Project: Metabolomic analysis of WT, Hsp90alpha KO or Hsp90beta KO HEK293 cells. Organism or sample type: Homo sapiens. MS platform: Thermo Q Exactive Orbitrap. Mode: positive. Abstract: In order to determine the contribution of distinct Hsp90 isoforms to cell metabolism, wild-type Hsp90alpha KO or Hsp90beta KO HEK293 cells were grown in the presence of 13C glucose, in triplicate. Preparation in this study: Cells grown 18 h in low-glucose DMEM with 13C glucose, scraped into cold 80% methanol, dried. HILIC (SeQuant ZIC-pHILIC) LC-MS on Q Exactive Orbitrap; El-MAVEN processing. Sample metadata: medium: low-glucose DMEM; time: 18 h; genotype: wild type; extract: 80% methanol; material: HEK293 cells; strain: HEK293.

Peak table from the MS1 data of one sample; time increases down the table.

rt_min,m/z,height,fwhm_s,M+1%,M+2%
12.32,213.987,1.2e5,22,-,-
12.32,703.871,7.9e4,24,-,-
12.32,401.060,5.3e4,13,-,-
12.32,899.825,4.9e4,25,-,-
12.32,196.046,4.5e4,19,-,-
12.32,319.161,3.7e4,7,-,-
12.34,206.094,7.1e4,7,-,-
12.34,357.933,5.4e4,48,-,-
12.36,414.884,7.8e4,49,-,-
12.36,202.107,5.1e4,22,-,-
12.39,329.075,3.4e5,15,-,-
12.39,148.034,1.7e5,16,-,-
12.39,333.086,6.4e4,57,-,-
12.41,112.050,1.2e5,27,-,-
12.41,327.069,1.1e5,16,-,-
12.41,300.084,7.6e4,18,-,-
12.41,346.041,7.0e4,16,-,-
12.41,197.038,6.0e4,21,-,-
12.41,204.123,4.7e4,327,-,-
12.41,218.032,3.6e4,12,-,-
12.41,169.079,3.5e4,141,-,-
12.41,641.935,3.3e4,13,-,-
12.41,161.092,3.0e4,56,-,-
12.43,353.920,1.3e5,37,-,-
12.43,551.901,5.9e4,33,-,-
12.43,328.072,4.9e4,15,-,-
12.43,182.081,4.4e4,60,-,-
12.45,336.894,3.7e5,36,-,-
12.45,451.167,6.3e4,17,-,-
12.45,653.786,4.5e4,27,-,-
12.45,234.098,4.2e4,319,-,-
12.45,220.118,3.9e4,123,-,-
12.45,535.094,3.6e4,12,-,-
12.45,130.164,3.2e4,10,-,-
12.45,157.080,2.9e4,38,-,-
12.47,266.073,1.4e5,18,-,-
12.47,200.032,1.1e5,17,-,-
12.47,233.059,5.0e4,29,-,-
12.47,246.036,4.4e4,21,-,-
12.47,121.069,3.3e4,47,-,-
12.49,203.150,3.1e5,25,9,-
12.49,260.053,8.4e4,18,-,-
12.49,248.062,3.3e4,15,-,-
12.49,263.052,3.0e4,9,-,-
12.51,243.026,2.3e5,22,-,-
12.51,290.145,5.5e4,18,-,-
12.51,269.072,4.5e4,15,-,-
12.53,492.008,9.3e4,20,-,-
12.53,262.139,5.1e4,21,-,-
12.53,400.900,4.0e4,31,-,-
12.55,573.820,5.0e4,29,-,-
12.55,514.837,4.2e4,37,-,-
12.57,206.066,5.8e4,21,-,-
12.57,531.863,4.9e4,34,-,-
12.57,130.164,3.2e4,6,-,-
12.59,208.072,8.7e4,16,-,-
12.59,278.063,7.2e4,22,-,-
12.59,284.087,7.1e4,14,-,-
12.59,239.139,6.9e4,330,-,-
12.59,218.943,6.7e4,42,-,-
12.59,115.048,4.9e4,14,-,-
12.59,355.091,3.6e4,20,-,-
12.61,249.046,3.4e5,23,-,-
12.61,283.019,1.1e5,23,-,-
12.61,658.741,5.2e4,31,-,-
12.61,184.065,4.7e4,23,-,-
12.61,184.065,4.2e4,71,-,-
12.61,186.107,4.0e4,42,-,-
12.61,528.838,3.0e4,40,-,-
12.65,289.039,1.6e5,24,-,-
12.65,261.037,1.3e5,20,-,-
12.65,284.083,1.0e5,23,-,-
12.65,145.097,9.7e4,45,-,-
12.65,358.876,6.4e4,44,-,-
12.65,560.949,5.0e4,20,-,-
12.65,578.775,3.7e4,30,-,-
12.67,267.057,2.7e5,16,-,-
12.67,460.824,1.1e5,35,-,-
12.67,126.022,8.7e4,61,-,-
12.69,128.071,1.5e5,131,-,-
12.69,330.148,3.5e4,11,-,-
12.71,276.047,4.1e4,16,-,-
12.73,409.138,6.4e4,15,-,-
12.73,161.993,3.2e4,33,-,-
12.75,142.948,2.3e5,32,-,-
12.75,280.060,1.6e5,14,-,-
12.75,278.053,8.9e4,15,-,-
12.75,320.053,8.2e4,14,-,-
12.75,223.019,4.7e4,12,-,-
12.75,317.042,4.3e4,14,-,-
12.75,342.117,4.2e4,16,-,-
12.75,242.032,3.8e4,14,-,-
12.75,241.029,3.6e4,11,-,-
12.75,315.097,3.5e4,11,-,-
12.75,289.114,3.2e4,17,-,-
12.75,120.966,3.0e4,32,-,-
12.75,297.087,2.9e4,9,-,-
12.78,265.056,1.8e5,26,-,-
12.78,240.925,1.2e5,30,-,-
12.78,250.038,1.2e5,20,-,-
